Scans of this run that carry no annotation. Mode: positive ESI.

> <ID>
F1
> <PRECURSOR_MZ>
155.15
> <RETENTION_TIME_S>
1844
72.9138 = 1.00
113.8607 = 0.28
112.9647 = 0.08
136.9430 = 0.07
137.9847 = 0.07
126.8759 = 0.06
126.0688 = 0.05
95.0657 = 0.05
112.0682 = 0.04
109.9661 = 0.03

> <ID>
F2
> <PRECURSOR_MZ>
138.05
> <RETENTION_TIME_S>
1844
96.9236 = 1.00
110.0543 = 0.85
121.0987 = 0.44
95.9847 = 0.32
110.9461 = 0.30
123.0037 = 0.29
68.8962 = 0.22
95.1126 = 0.17
120.0637 = 0.14
94.0065 = 0.11

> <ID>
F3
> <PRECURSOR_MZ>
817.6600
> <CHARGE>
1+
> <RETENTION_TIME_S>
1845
759.4125 = 1.00
749.2426 = 0.37
771.1243 = 0.32
689.4571 = 0.29
755.2840 = 0.24
729.3046 = 0.21
700.9532 = 0.20
799.2675 = 0.19
533.2964 = 0.19
745.0981 = 0.18

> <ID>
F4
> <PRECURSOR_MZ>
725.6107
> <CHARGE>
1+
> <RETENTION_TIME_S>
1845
431.1701 = 1.00
707.4396 = 0.27
471.9761 = 0.16
688.8925 = 0.16
683.0784 = 0.15
448.7857 = 0.11
603.9694 = 0.11
449.4467 = 0.10
329.3124 = 0.09
296.2866 = 0.08

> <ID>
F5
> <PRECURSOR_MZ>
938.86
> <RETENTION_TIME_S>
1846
417.2646 = 1.00
431.1328 = 0.85
920.2937 = 0.33
598.6210 = 0.26
846.3010 = 0.23
853.1412 = 0.23
864.7468 = 0.21
626.0302 = 0.20
550.4777 = 0.20
719.4778 = 0.18

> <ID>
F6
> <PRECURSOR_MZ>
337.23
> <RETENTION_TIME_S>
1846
319.2025 = 1.00
320.1122 = 0.98
295.1139 = 0.48
293.2528 = 0.29
309.0965 = 0.28
278.8778 = 0.25
292.1941 = 0.20
291.2166 = 0.20
310.3470 = 0.17
277.0562 = 0.17

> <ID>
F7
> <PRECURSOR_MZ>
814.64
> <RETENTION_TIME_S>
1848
686.2292 = 1.00
412.3970 = 0.58
755.1129 = 0.57
379.0732 = 0.56
648.7342 = 0.50
778.4025 = 0.42
638.1619 = 0.38
512.0895 = 0.36
476.3072 = 0.34
442.3237 = 0.33

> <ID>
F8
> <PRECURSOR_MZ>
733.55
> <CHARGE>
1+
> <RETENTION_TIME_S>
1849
715.1622 = 1.00
687.2486 = 0.87
689.1381 = 0.43
410.4435 = 0.40
394.8915 = 0.35
605.4417 = 0.35
525.2200 = 0.32
561.8942 = 0.30
479.5729 = 0.30
327.9598 = 0.28

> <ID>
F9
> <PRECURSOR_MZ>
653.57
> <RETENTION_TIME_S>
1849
653.5775 = 1.00
635.3763 = 0.17
636.3560 = 0.10
585.0222 = 0.09
201.1024 = 0.06
590.1691 = 0.05
333.0991 = 0.04
331.2765 = 0.04
609.1122 = 0.04
610.3184 = 0.03

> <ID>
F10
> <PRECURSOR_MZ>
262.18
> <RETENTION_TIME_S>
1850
244.1156 = 1.00
245.1546 = 0.38
220.1958 = 0.31
204.0042 = 0.27
219.0381 = 0.26
234.0844 = 0.26
218.0287 = 0.25
206.1500 = 0.17
216.1134 = 0.16
192.0038 = 0.15

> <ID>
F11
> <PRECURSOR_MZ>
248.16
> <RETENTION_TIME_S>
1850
230.1263 = 1.00
220.2018 = 0.36
201.9566 = 0.30
206.1543 = 0.20
204.1333 = 0.20
231.1591 = 0.19
205.1462 = 0.19
187.9522 = 0.18
217.1547 = 0.15
239.1091 = 0.15

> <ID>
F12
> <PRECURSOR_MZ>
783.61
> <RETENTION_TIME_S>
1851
765.1755 = 1.00
448.4266 = 0.72
361.3981 = 0.55
715.3926 = 0.52
714.5612 = 0.42
405.0739 = 0.35
543.3917 = 0.34
666.0239 = 0.33
578.4719 = 0.31
443.5164 = 0.28

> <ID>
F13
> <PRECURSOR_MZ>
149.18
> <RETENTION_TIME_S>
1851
107.9990 = 1.00
121.0053 = 0.51
132.0774 = 0.35
141.1384 = 0.15
133.0559 = 0.13
134.0860 = 0.10
130.9580 = 0.07
93.9463 = 0.07
79.9162 = 0.07
94.9682 = 0.06

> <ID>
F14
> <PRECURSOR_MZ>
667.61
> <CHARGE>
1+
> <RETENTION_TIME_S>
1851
649.3890 = 1.00
620.8992 = 0.48
650.2220 = 0.48
648.7447 = 0.25
651.2465 = 0.22
373.1871 = 0.21
465.2088 = 0.18
531.1941 = 0.18
621.7830 = 0.17
596.1223 = 0.17

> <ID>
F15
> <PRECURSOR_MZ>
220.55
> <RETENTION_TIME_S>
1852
203.0528 = 1.00
202.1076 = 0.82
204.2146 = 0.74
178.0131 = 0.64
178.9582 = 0.38
193.1521 = 0.35
176.0098 = 0.31
177.0431 = 0.29
205.1368 = 0.28
192.0466 = 0.24

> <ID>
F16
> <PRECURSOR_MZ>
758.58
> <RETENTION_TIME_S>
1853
712.8055 = 1.00
639.4132 = 0.92
699.3973 = 0.88
715.2087 = 0.87
280.7808 = 0.74
741.8159 = 0.72
496.4763 = 0.68
740.3113 = 0.68
336.3621 = 0.66
438.2230 = 0.62

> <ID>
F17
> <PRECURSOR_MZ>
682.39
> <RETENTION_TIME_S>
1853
639.3923 = 1.00
664.2904 = 1.00
581.4576 = 0.98
638.2829 = 0.88
665.1697 = 0.84
598.5497 = 0.78
623.3683 = 0.66
622.5092 = 0.65
608.2718 = 0.62
663.5508 = 0.56

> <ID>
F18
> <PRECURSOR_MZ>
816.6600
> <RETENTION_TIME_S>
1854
758.0147 = 1.00
758.5211 = 0.66
774.2726 = 0.39
683.3644 = 0.32
798.3267 = 0.23
464.2334 = 0.21
684.4491 = 0.21
518.8194 = 0.20
266.8737 = 0.19
424.2086 = 0.17

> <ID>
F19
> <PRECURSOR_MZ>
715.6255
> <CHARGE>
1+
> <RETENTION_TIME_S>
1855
657.2964 = 1.00
697.2831 = 0.61
647.0320 = 0.48
685.2808 = 0.37
658.2947 = 0.37
409.2928 = 0.36
635.6143 = 0.36
555.0342 = 0.33
578.7721 = 0.32
669.4661 = 0.31

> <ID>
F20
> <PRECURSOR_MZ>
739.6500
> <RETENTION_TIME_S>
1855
721.5204 = 1.00
692.9612 = 0.74
650.3460 = 0.66
711.6857 = 0.65
295.3650 = 0.57
445.2022 = 0.48
694.4597 = 0.43
722.3118 = 0.37
712.6991 = 0.34
331.3516 = 0.34

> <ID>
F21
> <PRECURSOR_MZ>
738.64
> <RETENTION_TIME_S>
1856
720.3761 = 1.00
697.3677 = 0.83
676.8843 = 0.47
610.3542 = 0.39
388.1531 = 0.36
402.2543 = 0.35
680.5623 = 0.34
576.3740 = 0.32
700.2960 = 0.30
644.2592 = 0.28

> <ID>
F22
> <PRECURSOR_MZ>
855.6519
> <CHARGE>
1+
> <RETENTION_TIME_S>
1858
837.2855 = 1.00
651.2170 = 0.73
735.3861 = 0.62
389.1559 = 0.55
342.2826 = 0.41
813.4384 = 0.38
709.3297 = 0.37
751.6817 = 0.37
797.7488 = 0.33
505.8978 = 0.31

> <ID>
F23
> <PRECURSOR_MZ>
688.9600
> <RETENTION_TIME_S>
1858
645.0010 = 1.00
506.1055 = 0.67
625.7910 = 0.60
621.1243 = 0.58
629.4194 = 0.45
643.2806 = 0.43
641.4335 = 0.39
462.2415 = 0.36
670.4839 = 0.35
644.3214 = 0.35

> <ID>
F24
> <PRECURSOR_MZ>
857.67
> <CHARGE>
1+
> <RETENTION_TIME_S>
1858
815.5468 = 1.00
725.5004 = 0.62
488.8439 = 0.32
574.9628 = 0.31
815.0181 = 0.26
555.2752 = 0.25
720.8337 = 0.24
520.3805 = 0.21
569.4745 = 0.20
472.2069 = 0.19

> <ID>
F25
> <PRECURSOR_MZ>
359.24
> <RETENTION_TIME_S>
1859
341.1430 = 1.00
342.1164 = 0.73
300.2534 = 0.35
340.3124 = 0.34
314.3519 = 0.31
316.2327 = 0.24
313.1745 = 0.23
315.0841 = 0.22
343.1059 = 0.19
331.3372 = 0.19

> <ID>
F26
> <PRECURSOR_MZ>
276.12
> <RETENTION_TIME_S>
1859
276.1184 = 1.00
258.1544 = 0.49
230.1654 = 0.16
259.0729 = 0.13
232.1807 = 0.11
218.0573 = 0.10
234.2421 = 0.09
240.0603 = 0.09
248.0791 = 0.08
216.0873 = 0.08

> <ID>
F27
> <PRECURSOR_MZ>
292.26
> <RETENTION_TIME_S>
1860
219.1662 = 1.00
274.2326 = 0.24
275.2949 = 0.13
265.1630 = 0.07
246.1805 = 0.07
264.2353 = 0.05
233.1283 = 0.04
232.2029 = 0.04
249.3159 = 0.04
248.0786 = 0.03

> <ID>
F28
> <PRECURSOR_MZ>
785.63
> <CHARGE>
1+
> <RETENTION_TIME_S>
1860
489.3666 = 1.00
743.4482 = 1.00
683.3368 = 0.47
725.4407 = 0.41
533.2376 = 0.41
727.3901 = 0.39
395.2493 = 0.38
681.3950 = 0.36
682.6257 = 0.36
648.9414 = 0.35

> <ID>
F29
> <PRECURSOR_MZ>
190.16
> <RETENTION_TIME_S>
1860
149.0731 = 1.00
162.0060 = 0.75
175.1178 = 0.73
173.0861 = 0.60
120.0532 = 0.49
148.0652 = 0.44
133.9830 = 0.38
160.9540 = 0.29
172.1091 = 0.22
169.1782 = 0.22

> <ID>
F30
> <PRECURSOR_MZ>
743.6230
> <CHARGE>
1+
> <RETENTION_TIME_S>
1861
725.5984 = 1.00
683.3127 = 0.92
725.0356 = 0.49
594.4845 = 0.43
699.2794 = 0.42
674.8364 = 0.35
437.2993 = 0.34
671.1772 = 0.25
700.4604 = 0.24
581.4796 = 0.24

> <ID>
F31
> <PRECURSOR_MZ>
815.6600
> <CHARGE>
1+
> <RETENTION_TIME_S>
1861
757.4171 = 1.00
773.2977 = 0.53
774.8458 = 0.36
713.1831 = 0.32
779.2792 = 0.25
787.5930 = 0.22
611.9298 = 0.21
797.4604 = 0.21
345.1663 = 0.20
519.6675 = 0.20

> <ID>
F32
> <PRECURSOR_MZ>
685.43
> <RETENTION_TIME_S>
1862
667.2653 = 1.00
549.2653 = 0.54
668.2044 = 0.45
349.3948 = 0.31
669.0555 = 0.31
400.1059 = 0.28
354.1875 = 0.27
525.2186 = 0.26
655.2397 = 0.25
559.0070 = 0.25

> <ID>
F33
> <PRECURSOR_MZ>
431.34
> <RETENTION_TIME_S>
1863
413.2881 = 1.00
362.7643 = 0.28
414.1897 = 0.23
387.1937 = 0.11
388.0974 = 0.07
412.7711 = 0.07
346.3231 = 0.06
371.2687 = 0.06
403.3029 = 0.06
373.2343 = 0.05

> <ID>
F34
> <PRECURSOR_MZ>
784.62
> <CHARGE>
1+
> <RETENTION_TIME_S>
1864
741.2597 = 1.00
528.2530 = 0.98
388.0179 = 0.80
766.3817 = 0.70
755.5355 = 0.62
716.4797 = 0.45
703.9195 = 0.43
663.2311 = 0.41
405.2120 = 0.40
420.9820 = 0.36

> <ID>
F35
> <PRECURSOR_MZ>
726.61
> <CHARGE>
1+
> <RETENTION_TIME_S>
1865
432.0260 = 1.00
726.6173 = 0.68
431.1642 = 0.45
708.4313 = 0.38
598.2053 = 0.30
478.6921 = 0.19
446.3113 = 0.16
625.2874 = 0.15
658.1660 = 0.15
384.3050 = 0.14

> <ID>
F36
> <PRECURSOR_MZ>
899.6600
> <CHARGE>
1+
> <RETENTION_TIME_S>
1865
562.9574 = 1.00
601.4338 = 0.80
685.2874 = 0.73
519.8784 = 0.56
651.4470 = 0.53
802.6453 = 0.50
505.0562 = 0.37
597.2236 = 0.36
862.9983 = 0.35
555.3770 = 0.34

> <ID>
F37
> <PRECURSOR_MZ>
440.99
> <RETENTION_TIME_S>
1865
423.1526 = 1.00
422.1624 = 0.70
395.0600 = 0.22
412.0124 = 0.21
396.4398 = 0.20
424.2167 = 0.17
380.2975 = 0.17
413.1324 = 0.15
384.2381 = 0.14
399.3542 = 0.13

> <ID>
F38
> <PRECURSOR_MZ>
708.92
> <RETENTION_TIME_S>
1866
663.3823 = 1.00
690.3317 = 0.53
648.3928 = 0.52
664.1686 = 0.49
465.2904 = 0.41
639.5427 = 0.39
687.5538 = 0.33
691.0290 = 0.28
318.1754 = 0.28
672.1629 = 0.27

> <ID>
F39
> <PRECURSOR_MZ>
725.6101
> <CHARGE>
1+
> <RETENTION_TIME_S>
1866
431.0848 = 1.00
678.9749 = 0.31
692.3933 = 0.28
473.3848 = 0.23
689.5759 = 0.20
219.1539 = 0.14
582.5151 = 0.14
609.1580 = 0.14
505.2924 = 0.13
417.2157 = 0.12

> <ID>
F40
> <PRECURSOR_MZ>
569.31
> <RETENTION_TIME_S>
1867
551.1840 = 1.00
550.1873 = 0.42
525.2744 = 0.26
465.3717 = 0.23
510.2812 = 0.20
509.3631 = 0.18
445.2910 = 0.18
552.2487 = 0.17
540.9049 = 0.16
523.0143 = 0.14

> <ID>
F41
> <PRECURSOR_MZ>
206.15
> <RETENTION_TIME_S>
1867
164.0289 = 1.00
188.1277 = 0.56
189.0737 = 0.51
191.1002 = 0.46
165.0044 = 0.45
177.9758 = 0.41
150.0477 = 0.23
124.0320 = 0.22
163.0945 = 0.21
136.1582 = 0.17

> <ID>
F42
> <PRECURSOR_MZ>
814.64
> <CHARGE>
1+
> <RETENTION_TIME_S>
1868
756.5499 = 1.00
796.3005 = 0.89
670.4719 = 0.66
729.4711 = 0.64
754.7515 = 0.48
692.2227 = 0.46
767.8727 = 0.38
680.7179 = 0.37
423.9736 = 0.37
772.8567 = 0.32

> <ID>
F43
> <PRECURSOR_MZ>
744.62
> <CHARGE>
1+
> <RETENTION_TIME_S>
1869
727.2719 = 1.00
726.2228 = 0.72
659.1799 = 0.49
700.5183 = 0.48
608.0129 = 0.38
489.3849 = 0.30
523.3333 = 0.27
698.1001 = 0.25
708.4440 = 0.24
728.4861 = 0.24

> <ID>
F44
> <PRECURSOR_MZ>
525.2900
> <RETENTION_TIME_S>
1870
507.1821 = 1.00
481.2685 = 0.57
467.2330 = 0.30
508.2271 = 0.25
497.4240 = 0.24
482.3271 = 0.23
454.3817 = 0.19
506.1314 = 0.18
479.2846 = 0.17
457.0551 = 0.15

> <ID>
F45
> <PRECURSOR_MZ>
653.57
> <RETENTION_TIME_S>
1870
635.4305 = 1.00
636.1050 = 0.52
609.1641 = 0.40
596.2640 = 0.39
610.1748 = 0.38
617.0593 = 0.33
621.1928 = 0.31
608.1252 = 0.29
389.2212 = 0.29
595.1085 = 0.28

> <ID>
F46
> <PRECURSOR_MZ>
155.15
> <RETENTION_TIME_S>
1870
72.9285 = 1.00
113.9158 = 0.26
136.9502 = 0.07
112.9032 = 0.05
137.9556 = 0.05
111.1451 = 0.04
97.0434 = 0.04
109.0416 = 0.04
112.0131 = 0.04
127.0891 = 0.02

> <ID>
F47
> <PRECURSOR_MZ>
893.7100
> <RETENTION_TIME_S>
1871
439.1270 = 1.00
605.1986 = 0.91
743.6771 = 0.65
849.2988 = 0.50
777.3258 = 0.49
788.8652 = 0.46
809.6381 = 0.45
448.5094 = 0.43
598.5779 = 0.42
513.4738 = 0.37

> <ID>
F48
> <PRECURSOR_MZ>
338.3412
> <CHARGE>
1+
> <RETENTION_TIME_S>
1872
321.2655 = 1.00
303.2487 = 0.67
320.1807 = 0.27
254.2249 = 0.13
311.0018 = 0.09
296.1621 = 0.09
295.2945 = 0.09
293.1868 = 0.08
268.1797 = 0.08
282.3306 = 0.07

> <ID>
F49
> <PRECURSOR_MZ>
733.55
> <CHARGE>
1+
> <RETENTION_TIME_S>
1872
715.2297 = 1.00
689.5798 = 0.41
405.2014 = 0.31
559.4244 = 0.30
587.1696 = 0.24
504.0269 = 0.22
461.2927 = 0.22
476.4791 = 0.21
687.4592 = 0.21
275.2480 = 0.19

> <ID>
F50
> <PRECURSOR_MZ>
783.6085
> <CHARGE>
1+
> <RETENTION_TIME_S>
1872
765.4294 = 1.00
656.6970 = 0.29
396.1938 = 0.27
651.1510 = 0.27
383.4195 = 0.26
765.9507 = 0.24
737.2196 = 0.19
504.8399 = 0.19
659.5662 = 0.17
728.7584 = 0.15

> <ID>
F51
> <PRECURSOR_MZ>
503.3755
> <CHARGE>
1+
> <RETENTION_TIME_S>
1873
487.3326 = 1.00
485.2587 = 0.63
457.1239 = 0.33
475.0608 = 0.30
486.1793 = 0.22
193.0274 = 0.20
459.2018 = 0.17
377.3212 = 0.17
458.3053 = 0.15
207.1629 = 0.15

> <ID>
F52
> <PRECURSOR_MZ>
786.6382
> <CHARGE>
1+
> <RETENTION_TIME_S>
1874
684.1642 = 1.00
663.3448 = 0.88
377.2458 = 0.42
742.0682 = 0.34
728.6941 = 0.31
754.5350 = 0.30
452.1321 = 0.29
626.5275 = 0.28
687.1483 = 0.26
466.0389 = 0.25

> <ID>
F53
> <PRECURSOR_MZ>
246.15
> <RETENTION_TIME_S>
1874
228.0629 = 1.00
217.9802 = 0.32
229.0509 = 0.31
204.2609 = 0.26
200.1219 = 0.25
203.0569 = 0.19
186.0370 = 0.16
188.1149 = 0.16
202.0801 = 0.15
190.0522 = 0.15

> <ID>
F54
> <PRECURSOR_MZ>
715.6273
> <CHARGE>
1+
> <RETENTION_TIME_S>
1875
698.4299 = 1.00
569.2694 = 0.76
697.2906 = 0.64
585.4284 = 0.54
687.1891 = 0.54
464.3022 = 0.47
641.3281 = 0.40
443.0948 = 0.40
545.8788 = 0.39
588.2838 = 0.38

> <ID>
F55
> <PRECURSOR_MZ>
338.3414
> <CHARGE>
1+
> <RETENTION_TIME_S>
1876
322.2545 = 1.00
321.2453 = 0.72
304.2422 = 0.42
303.3385 = 0.39
311.0763 = 0.09
254.1591 = 0.09
312.1359 = 0.08
281.1152 = 0.08
295.1298 = 0.07
179.1801 = 0.07

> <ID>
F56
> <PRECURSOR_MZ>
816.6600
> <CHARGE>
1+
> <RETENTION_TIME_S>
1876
758.4056 = 1.00
799.0754 = 0.27
483.2234 = 0.23
774.6453 = 0.23
548.4141 = 0.22
437.3852 = 0.22
520.3768 = 0.19
735.0103 = 0.18
769.2535 = 0.17
748.3169 = 0.17

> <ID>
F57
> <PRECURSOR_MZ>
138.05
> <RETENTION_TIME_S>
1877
138.0533 = 1.00
110.0427 = 0.19
95.9713 = 0.09
110.9437 = 0.07
121.0655 = 0.05
122.9514 = 0.04
55.9181 = 0.03
93.9912 = 0.03
68.0521 = 0.02
93.0449 = 0.02

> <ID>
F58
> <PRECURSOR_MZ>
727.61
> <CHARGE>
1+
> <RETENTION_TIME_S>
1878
669.2312 = 1.00
419.2319 = 0.89
685.0607 = 0.80
433.1425 = 0.78
709.0659 = 0.68
591.7859 = 0.63
432.0450 = 0.61
510.8730 = 0.45
499.4396 = 0.43
725.0054 = 0.43

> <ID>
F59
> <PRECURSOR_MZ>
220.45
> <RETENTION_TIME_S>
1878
202.0907 = 1.00
203.1419 = 0.89
204.0809 = 0.89
162.0132 = 0.46
178.0799 = 0.39
179.0389 = 0.32
177.0703 = 0.31
164.1017 = 0.30
205.0956 = 0.29
163.1438 = 0.25

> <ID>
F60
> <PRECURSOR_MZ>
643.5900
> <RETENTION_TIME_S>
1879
625.2122 = 1.00
600.2232 = 0.91
599.3980 = 0.82
575.3260 = 0.81
634.1200 = 0.60
626.6864 = 0.59
439.4048 = 0.52
574.2833 = 0.45
480.9742 = 0.44
469.5046 = 0.41

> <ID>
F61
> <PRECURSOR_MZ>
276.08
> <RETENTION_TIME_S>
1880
258.1661 = 1.00
257.0508 = 0.32
232.1340 = 0.31
216.0990 = 0.31
259.2219 = 0.28
247.0560 = 0.24
245.2134 = 0.21
231.0688 = 0.21
218.1992 = 0.21
248.2561 = 0.20

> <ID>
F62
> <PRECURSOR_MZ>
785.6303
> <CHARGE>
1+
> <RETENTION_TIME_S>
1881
683.1542 = 1.00
743.5565 = 0.73
766.8507 = 0.38
413.2752 = 0.28
767.4572 = 0.27
500.0976 = 0.25
705.1368 = 0.23
619.7806 = 0.20
737.1679 = 0.15
717.3432 = 0.13

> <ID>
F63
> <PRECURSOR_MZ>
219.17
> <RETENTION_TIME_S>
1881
203.0777 = 1.00
202.0474 = 0.13
177.0042 = 0.11
200.9649 = 0.07
191.0709 = 0.07
178.0153 = 0.06
160.0709 = 0.05
161.1814 = 0.04
200.2316 = 0.03
162.0848 = 0.03

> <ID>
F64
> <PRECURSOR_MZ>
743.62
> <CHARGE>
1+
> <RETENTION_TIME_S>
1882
725.1779 = 1.00
449.3533 = 0.62
684.2792 = 0.58
727.6271 = 0.38
697.0873 = 0.38
597.2736 = 0.37
700.0622 = 0.37
335.2961 = 0.29
696.5154 = 0.28
699.1313 = 0.26

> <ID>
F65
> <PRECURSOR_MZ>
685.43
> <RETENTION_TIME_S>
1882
641.4302 = 1.00
354.0877 = 0.98
523.2695 = 0.78
667.7115 = 0.67
639.3251 = 0.62
380.7042 = 0.48
525.4806 = 0.46
553.5278 = 0.45
616.8742 = 0.44
626.6202 = 0.43

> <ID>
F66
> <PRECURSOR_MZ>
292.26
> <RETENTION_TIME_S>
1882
219.1163 = 1.00
274.1488 = 0.29
275.1970 = 0.13
248.0689 = 0.09
264.1229 = 0.06
246.0585 = 0.05
233.0450 = 0.04
250.0742 = 0.04
233.9267 = 0.04
265.1419 = 0.03

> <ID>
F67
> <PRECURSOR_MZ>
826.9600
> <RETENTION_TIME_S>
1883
809.4156 = 1.00
782.3077 = 0.80
808.4066 = 0.76
783.1435 = 0.60
623.2185 = 0.48
686.1468 = 0.32
753.6649 = 0.32
413.2406 = 0.25
487.3896 = 0.25
766.5732 = 0.24

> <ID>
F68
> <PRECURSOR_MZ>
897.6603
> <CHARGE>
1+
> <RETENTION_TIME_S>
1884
496.2047 = 1.00
545.8962 = 0.84
870.4119 = 0.62
855.8353 = 0.62
567.8056 = 0.59
813.3234 = 0.56
747.9682 = 0.55
780.3023 = 0.53
265.1466 = 0.46
796.2861 = 0.43

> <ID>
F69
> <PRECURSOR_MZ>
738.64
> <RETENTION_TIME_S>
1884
720.4559 = 1.00
562.2783 = 0.76
721.4161 = 0.45
534.1335 = 0.45
360.3962 = 0.43
406.1411 = 0.43
676.2844 = 0.43
394.3864 = 0.38
653.4975 = 0.36
695.2994 = 0.36

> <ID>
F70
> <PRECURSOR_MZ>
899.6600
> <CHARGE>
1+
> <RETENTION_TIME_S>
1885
881.6364 = 1.00
586.1597 = 0.88
423.3188 = 0.80
579.4756 = 0.66
852.8911 = 0.63
593.2820 = 0.54
838.3522 = 0.54
497.4086 = 0.52
502.3383 = 0.48
580.4144 = 0.40

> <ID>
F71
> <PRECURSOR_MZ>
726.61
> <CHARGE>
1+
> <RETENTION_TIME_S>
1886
431.1891 = 1.00
431.8946 = 0.69
658.1609 = 0.38
515.0272 = 0.32
483.7106 = 0.27
669.0446 = 0.27
471.0864 = 0.25
698.6129 = 0.25
645.7552 = 0.25
709.1830 = 0.24

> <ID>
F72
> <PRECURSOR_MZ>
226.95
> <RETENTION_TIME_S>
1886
158.8721 = 1.00
209.1136 = 0.22
212.1023 = 0.15
208.1793 = 0.13
198.0747 = 0.13
199.1850 = 0.12
185.0638 = 0.10
181.2213 = 0.07
191.1950 = 0.07
211.1134 = 0.07

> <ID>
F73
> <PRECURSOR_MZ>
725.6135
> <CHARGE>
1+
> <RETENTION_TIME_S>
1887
430.9463 = 1.00
657.4419 = 0.16
449.2439 = 0.15
707.2059 = 0.11
707.9445 = 0.11
641.2343 = 0.09
324.2101 = 0.08
683.2487 = 0.08
445.1220 = 0.08
411.2279 = 0.08

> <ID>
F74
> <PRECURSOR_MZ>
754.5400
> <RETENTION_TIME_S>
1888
695.3387 = 1.00
571.2960 = 0.18
737.4150 = 0.17
736.2376 = 0.13
549.4518 = 0.10
651.0828 = 0.09
610.0042 = 0.08
422.3507 = 0.08
697.9987 = 0.07
635.5681 = 0.07

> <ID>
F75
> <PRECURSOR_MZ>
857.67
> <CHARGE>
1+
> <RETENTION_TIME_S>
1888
815.4592 = 1.00
814.3367 = 0.57
772.6188 = 0.48
413.1916 = 0.42
687.2735 = 0.42
639.1943 = 0.38
566.0033 = 0.37
454.0808 = 0.36
575.5546 = 0.33
741.7958 = 0.32

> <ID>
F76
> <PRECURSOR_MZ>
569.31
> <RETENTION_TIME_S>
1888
551.2387 = 1.00
525.3203 = 0.39
501.2417 = 0.23
330.2647 = 0.21
323.2129 = 0.19
484.2347 = 0.19
540.4290 = 0.19
552.2831 = 0.18
218.9357 = 0.17
479.4115 = 0.16

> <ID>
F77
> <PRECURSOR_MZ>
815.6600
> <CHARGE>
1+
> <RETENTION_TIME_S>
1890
757.4599 = 1.00
773.0897 = 0.38
582.5055 = 0.36
797.3610 = 0.32
725.2255 = 0.29
747.1554 = 0.25
756.4095 = 0.20
771.4899 = 0.19
798.3389 = 0.19
656.4641 = 0.17

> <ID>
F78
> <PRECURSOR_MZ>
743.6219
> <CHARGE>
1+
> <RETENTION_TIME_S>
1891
726.4315 = 1.00
382.1949 = 0.39
618.3442 = 0.27
698.6813 = 0.23
602.1175 = 0.21
370.9986 = 0.20
584.9841 = 0.18
503.3187 = 0.16
722.0856 = 0.15
643.0651 = 0.15

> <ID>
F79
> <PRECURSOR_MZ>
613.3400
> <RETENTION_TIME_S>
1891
595.3036 = 1.00
569.2808 = 0.35
566.9730 = 0.26
545.3038 = 0.24
570.2173 = 0.22
577.3568 = 0.21
551.1788 = 0.21
414.2313 = 0.19
308.1597 = 0.18
220.8718 = 0.18

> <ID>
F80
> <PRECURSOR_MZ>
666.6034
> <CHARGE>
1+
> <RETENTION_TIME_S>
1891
648.4713 = 1.00
603.3738 = 0.59
623.4244 = 0.54
610.0565 = 0.40
481.1292 = 0.40
296.3398 = 0.38
428.1475 = 0.29
606.6448 = 0.25
339.2198 = 0.25
497.3284 = 0.24

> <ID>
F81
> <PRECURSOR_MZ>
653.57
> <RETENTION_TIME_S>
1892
635.5103 = 1.00
607.2247 = 0.78
609.4763 = 0.73
551.0099 = 0.70
355.2037 = 0.57
625.3374 = 0.56
378.9987 = 0.54
612.1013 = 0.47
200.9109 = 0.41
570.0723 = 0.40

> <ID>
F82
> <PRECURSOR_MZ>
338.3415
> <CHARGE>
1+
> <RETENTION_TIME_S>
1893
321.2653 = 1.00
303.2111 = 0.70
320.0771 = 0.11
240.1801 = 0.09
282.2018 = 0.08
212.1153 = 0.06
205.0466 = 0.06
149.0363 = 0.05
163.1108 = 0.05
219.2157 = 0.05

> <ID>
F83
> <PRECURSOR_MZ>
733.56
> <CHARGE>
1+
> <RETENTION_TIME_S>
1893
689.2242 = 1.00
716.5090 = 0.41
468.2295 = 0.37
365.1541 = 0.32
648.1343 = 0.32
328.1305 = 0.30
396.0555 = 0.30
595.9309 = 0.30
387.2452 = 0.29
580.0604 = 0.28

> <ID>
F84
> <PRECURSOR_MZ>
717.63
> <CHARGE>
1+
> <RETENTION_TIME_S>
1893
699.4018 = 1.00
625.2959 = 0.68
589.3077 = 0.46
673.2580 = 0.42
355.1618 = 0.40
443.2850 = 0.39
681.0152 = 0.38
628.4587 = 0.34
366.1131 = 0.34
573.2650 = 0.33

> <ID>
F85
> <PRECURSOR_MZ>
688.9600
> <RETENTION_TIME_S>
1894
670.3162 = 1.00
671.4850 = 0.38
644.3879 = 0.33
645.6016 = 0.32
660.9034 = 0.30
643.3328 = 0.28
354.1840 = 0.28
670.9380 = 0.27
603.8677 = 0.24
648.5594 = 0.24

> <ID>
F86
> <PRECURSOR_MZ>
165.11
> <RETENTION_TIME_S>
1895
123.9340 = 1.00
148.0527 = 0.88
122.9696 = 0.35
137.1184 = 0.29
82.9610 = 0.22
147.1044 = 0.17
122.0848 = 0.16
109.0829 = 0.05
99.0620 = 0.04

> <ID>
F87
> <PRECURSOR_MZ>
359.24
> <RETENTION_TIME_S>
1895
341.1642 = 1.00
342.1441 = 0.78
331.2436 = 0.45
315.0445 = 0.37
316.2869 = 0.36
340.1458 = 0.19
314.1786 = 0.18
328.2051 = 0.17
178.1981 = 0.17
299.2585 = 0.16

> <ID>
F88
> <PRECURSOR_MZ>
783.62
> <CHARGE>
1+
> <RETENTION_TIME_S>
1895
765.5518 = 1.00
755.3845 = 0.63
714.8951 = 0.50
429.1421 = 0.45
710.7913 = 0.41
699.1333 = 0.39
694.1580 = 0.39
548.0635 = 0.37
744.7314 = 0.37
459.3551 = 0.36

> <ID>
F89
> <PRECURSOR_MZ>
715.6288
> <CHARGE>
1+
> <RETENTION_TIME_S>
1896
671.4786 = 1.00
697.4733 = 0.97
679.3233 = 0.96
657.2932 = 0.78
647.8942 = 0.72
698.3739 = 0.63
569.2858 = 0.60
543.3756 = 0.50
367.2838 = 0.49
383.1453 = 0.48

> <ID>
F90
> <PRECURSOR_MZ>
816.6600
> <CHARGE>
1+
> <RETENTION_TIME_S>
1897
758.3829 = 1.00
774.4295 = 0.50
492.6950 = 0.34
756.8943 = 0.32
408.4900 = 0.31
480.9029 = 0.30
453.3156 = 0.27
462.1256 = 0.26
748.2224 = 0.26
748.9766 = 0.26

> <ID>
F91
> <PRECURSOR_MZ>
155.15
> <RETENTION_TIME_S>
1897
72.9027 = 1.00
113.8833 = 0.24
138.0770 = 0.11
113.0232 = 0.04
127.1102 = 0.04
111.0538 = 0.03
112.0574 = 0.03
137.1669 = 0.02

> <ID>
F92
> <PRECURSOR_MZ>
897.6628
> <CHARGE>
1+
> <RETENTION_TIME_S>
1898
593.2177 = 1.00
563.8099 = 0.74
825.2875 = 0.70
828.9694 = 0.36
838.9709 = 0.31
487.2349 = 0.29
835.4980 = 0.28
573.3165 = 0.28
798.6640 = 0.27
569.5713 = 0.27

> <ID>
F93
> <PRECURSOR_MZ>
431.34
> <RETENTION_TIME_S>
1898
413.2719 = 1.00
414.1709 = 0.26
362.8480 = 0.24
387.1986 = 0.20
385.2630 = 0.10
403.2289 = 0.09
388.0771 = 0.09
226.8946 = 0.07
386.3399 = 0.07
372.3177 = 0.06

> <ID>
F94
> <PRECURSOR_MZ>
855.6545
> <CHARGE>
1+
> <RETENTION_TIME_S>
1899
709.2315 = 1.00
721.1365 = 0.88
700.2244 = 0.71
768.3425 = 0.54
505.4681 = 0.49
639.5062 = 0.45
594.6611 = 0.41
491.4386 = 0.39
688.4915 = 0.38
437.3499 = 0.32

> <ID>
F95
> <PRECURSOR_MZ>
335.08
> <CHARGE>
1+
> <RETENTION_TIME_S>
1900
335.0773 = 1.00
317.1025 = 0.07
316.1540 = 0.04
307.2005 = 0.02
306.1224 = 0.02
289.0332 = 0.02
318.1520 = 0.02
291.1038 = 0.02
276.1509 = 0.02
288.2369 = 0.01

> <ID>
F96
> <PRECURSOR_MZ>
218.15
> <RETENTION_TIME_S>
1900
200.0522 = 1.00
189.9918 = 0.44
203.1293 = 0.40
175.0503 = 0.39
174.0668 = 0.38
177.1001 = 0.35
176.1484 = 0.34
162.1259 = 0.31
201.0200 = 0.27
189.1456 = 0.23

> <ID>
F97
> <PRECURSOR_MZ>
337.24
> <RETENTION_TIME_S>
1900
319.0909 = 1.00
320.1919 = 0.45
293.1325 = 0.37
278.1189 = 0.22
295.1020 = 0.20
291.9327 = 0.18
291.2097 = 0.18
236.1469 = 0.18
309.0941 = 0.16
150.0620 = 0.16

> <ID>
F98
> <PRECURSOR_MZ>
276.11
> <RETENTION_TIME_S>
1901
258.0985 = 1.00
248.0811 = 0.26
259.0149 = 0.23
232.1327 = 0.22
230.1492 = 0.19
216.1907 = 0.16
206.1585 = 0.15
204.1715 = 0.12
257.1665 = 0.12
217.1009 = 0.11

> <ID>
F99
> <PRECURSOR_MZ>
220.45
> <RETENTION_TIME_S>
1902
204.0899 = 1.00
202.0606 = 0.95
203.0466 = 0.82
192.0865 = 0.51
176.1061 = 0.39
177.1924 = 0.39
162.1259 = 0.37
178.9864 = 0.32
205.2123 = 0.32
178.0533 = 0.30

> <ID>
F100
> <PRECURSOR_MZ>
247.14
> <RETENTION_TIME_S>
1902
228.9956 = 1.00
219.0894 = 0.26
230.1745 = 0.23
206.0790 = 0.20
124.0463 = 0.19
205.2203 = 0.19
187.0499 = 0.18
203.9776 = 0.18
216.9950 = 0.16
188.2054 = 0.16

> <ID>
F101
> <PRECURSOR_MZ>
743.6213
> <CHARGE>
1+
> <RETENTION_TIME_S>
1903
616.1852 = 1.00
725.6216 = 0.86
250.1699 = 0.53
501.2647 = 0.53
700.5581 = 0.36
669.4668 = 0.36
684.2217 = 0.35
489.3781 = 0.35
697.3644 = 0.35
480.5107 = 0.34

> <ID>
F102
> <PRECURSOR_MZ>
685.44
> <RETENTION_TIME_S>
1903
667.4548 = 1.00
656.2724 = 0.83
666.8561 = 0.66
668.0708 = 0.62
380.7069 = 0.45
625.3792 = 0.42
575.2732 = 0.42
638.8421 = 0.39
641.3738 = 0.38
387.1423 = 0.36

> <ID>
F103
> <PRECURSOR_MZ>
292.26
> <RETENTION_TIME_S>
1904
219.1667 = 1.00
274.1431 = 0.40
275.1109 = 0.13
264.1844 = 0.07
250.0752 = 0.07
246.2110 = 0.07
265.1014 = 0.07
249.1017 = 0.05
205.9345 = 0.04
232.9654 = 0.04

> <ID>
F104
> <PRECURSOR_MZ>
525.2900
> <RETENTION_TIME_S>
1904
507.0511 = 1.00
481.1795 = 0.82
508.2541 = 0.71
465.0645 = 0.33
479.2230 = 0.32
467.0424 = 0.23
451.4999 = 0.22
356.0005 = 0.20
357.1896 = 0.19
493.8047 = 0.19

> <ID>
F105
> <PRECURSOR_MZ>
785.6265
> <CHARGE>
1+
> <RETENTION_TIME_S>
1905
743.3224 = 1.00
727.5434 = 0.61
669.2863 = 0.42
553.6595 = 0.35
382.1119 = 0.30
739.8004 = 0.27
657.5071 = 0.24
741.5224 = 0.24
489.3875 = 0.23
753.4678 = 0.23

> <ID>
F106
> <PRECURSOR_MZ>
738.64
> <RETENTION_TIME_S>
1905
721.3327 = 1.00
642.5242 = 0.93
690.4700 = 0.91
454.2949 = 0.85
697.1204 = 0.79
390.3079 = 0.72
607.3109 = 0.72
636.6309 = 0.69
711.4968 = 0.67
718.1615 = 0.64

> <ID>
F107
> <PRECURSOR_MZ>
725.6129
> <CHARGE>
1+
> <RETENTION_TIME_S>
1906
432.0998 = 1.00
431.1360 = 0.71
708.3021 = 0.45
707.6930 = 0.26
683.3538 = 0.26
569.2641 = 0.25
446.4983 = 0.25
474.3260 = 0.21
698.4846 = 0.21
337.1971 = 0.18

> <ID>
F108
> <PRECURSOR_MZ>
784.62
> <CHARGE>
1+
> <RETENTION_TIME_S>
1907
716.0804 = 1.00
738.9857 = 0.50
766.0325 = 0.46
740.2827 = 0.36
731.2303 = 0.33
668.8000 = 0.32
768.7164 = 0.31
703.2049 = 0.28
490.2611 = 0.26
675.1714 = 0.24

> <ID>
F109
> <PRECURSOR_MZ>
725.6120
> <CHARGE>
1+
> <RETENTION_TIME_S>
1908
431.1206 = 1.00
449.2703 = 0.23
679.0938 = 0.23
683.0906 = 0.20
217.1031 = 0.17
688.1452 = 0.14
460.3795 = 0.13
707.7053 = 0.12
472.2232 = 0.12
473.3354 = 0.11

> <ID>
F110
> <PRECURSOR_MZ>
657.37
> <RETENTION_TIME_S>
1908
638.9445 = 1.00
463.3565 = 0.40
525.4329 = 0.38
613.2963 = 0.36
597.2801 = 0.33
287.1023 = 0.29
492.3074 = 0.27
639.5591 = 0.26
420.2303 = 0.26
643.3151 = 0.26

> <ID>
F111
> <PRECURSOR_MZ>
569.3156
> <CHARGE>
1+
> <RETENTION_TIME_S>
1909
551.2156 = 1.00
550.3791 = 0.25
552.3766 = 0.23
450.4523 = 0.23
531.1605 = 0.22
541.2458 = 0.21
526.2618 = 0.21
511.3238 = 0.17
462.4631 = 0.16
482.5789 = 0.15

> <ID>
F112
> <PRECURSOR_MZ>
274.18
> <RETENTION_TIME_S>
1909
256.0887 = 1.00
215.0350 = 0.40
257.0710 = 0.35
246.2250 = 0.35
229.1706 = 0.29
228.1667 = 0.25
214.1649 = 0.24
230.0604 = 0.23
218.2355 = 0.22
202.1336 = 0.17

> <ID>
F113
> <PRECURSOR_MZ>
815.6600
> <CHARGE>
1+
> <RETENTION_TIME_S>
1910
757.5312 = 1.00
797.3890 = 0.76
779.2197 = 0.38
370.2926 = 0.32
773.2957 = 0.25
756.8399 = 0.22
611.1627 = 0.21
639.6516 = 0.20
687.3203 = 0.18
748.4703 = 0.17

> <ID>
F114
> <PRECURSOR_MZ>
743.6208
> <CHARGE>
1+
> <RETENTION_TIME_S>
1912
726.1771 = 1.00
697.9459 = 0.91
708.5875 = 0.35
727.4846 = 0.32
726.7393 = 0.27
407.1651 = 0.25
613.2107 = 0.25
688.4163 = 0.23
547.0074 = 0.23
598.2120 = 0.21

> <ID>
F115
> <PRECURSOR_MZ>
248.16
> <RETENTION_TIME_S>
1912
230.1506 = 1.00
230.9709 = 0.52
206.1543 = 0.30
220.0535 = 0.27
204.1635 = 0.17
189.1433 = 0.17
176.0786 = 0.14
160.1870 = 0.13
192.1012 = 0.12
201.9906 = 0.11

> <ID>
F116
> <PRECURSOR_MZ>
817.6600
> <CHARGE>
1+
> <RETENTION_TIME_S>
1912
759.4035 = 1.00
775.6702 = 0.49
799.3300 = 0.45
534.3095 = 0.38
432.5243 = 0.38
441.2839 = 0.35
724.7096 = 0.33
772.1575 = 0.30
467.2584 = 0.29
407.1187 = 0.29

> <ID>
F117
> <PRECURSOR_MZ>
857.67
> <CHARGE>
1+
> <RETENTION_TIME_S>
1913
815.3400 = 1.00
359.1497 = 0.21
561.4730 = 0.20
849.3342 = 0.19
586.6533 = 0.19
772.5250 = 0.18
503.3956 = 0.18
620.5094 = 0.16
455.4671 = 0.16
757.5043 = 0.15

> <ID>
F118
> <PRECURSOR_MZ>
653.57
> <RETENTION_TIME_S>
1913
635.2909 = 1.00
609.3129 = 0.84
610.2069 = 0.49
626.1867 = 0.47
636.2870 = 0.38
607.1867 = 0.31
448.3418 = 0.31
625.5208 = 0.29
581.1246 = 0.28
516.3090 = 0.28

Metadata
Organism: Ircinia campana
Acquired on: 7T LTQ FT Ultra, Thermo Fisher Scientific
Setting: near-shore hard bottom reef
Treatment: exhalent seawater
Method: reverse phase LC, positive ESI, FT-ICR
Material: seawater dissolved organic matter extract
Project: MetaboLights MTBLS281 - GNPS Sponge exhalent seawater contains a unique chemical profile of dissolved organic matter
